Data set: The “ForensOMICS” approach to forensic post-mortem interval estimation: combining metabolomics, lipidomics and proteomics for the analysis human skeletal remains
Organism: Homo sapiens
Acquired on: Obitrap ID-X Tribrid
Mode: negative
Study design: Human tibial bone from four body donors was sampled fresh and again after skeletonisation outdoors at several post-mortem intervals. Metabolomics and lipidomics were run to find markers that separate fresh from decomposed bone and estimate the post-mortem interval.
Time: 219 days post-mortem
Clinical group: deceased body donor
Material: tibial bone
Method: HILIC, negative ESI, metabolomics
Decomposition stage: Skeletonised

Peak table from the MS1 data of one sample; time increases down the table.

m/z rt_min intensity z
773.376 0.76 4.6e4 -
368.888 1.23 3.2e4 -
659.399 1.48 6.9e4 -
691.534 1.48 4.6e4 1
569.334 1.48 4.5e4 1
641.373 1.48 3.7e4 -
377.242 1.48 3.0e4 -
527.287 1.48 2.9e4 -
469.127 1.48 2.9e4 -
534.282 1.48 2.7e4 -
416.282 1.49 9.9e4 1
675.387 1.49 5.6e4 1
617.353 1.49 5.0e4 -
438.287 1.50 4.1e4 -
369.083 1.50 2.7e4 -
612.298 1.51 7.2e4 1
606.321 1.51 3.7e4 -
523.235 1.51 3.7e4 -
579.161 1.51 3.4e4 -
726.384 1.52 1.4e5 1
684.337 1.52 1.1e5 1
447.255 1.52 8.9e4 -
637.321 1.52 5.3e4 -
473.253 1.53 9.6e4 1
368.245 1.55 9.6e4 -
405.165 1.55 3.7e4 -
558.116 1.55 2.8e4 -
370.242 1.57 4.7e4 -
434.989 1.57 3.6e4 -
737.127 1.57 3.5e4 1
386.968 1.58 8.3e4 -
364.966 1.58 6.7e4 -
376.967 1.58 3.3e4 -
393.017 1.58 2.7e4 -
459.067 1.59 2.7e4 -
597.095 1.59 4.7e4 -
426.964 1.60 6.8e4 -
566.155 1.60 5.4e4 -
711.217 1.60 3.3e4 -
548.177 1.60 3.0e4 -
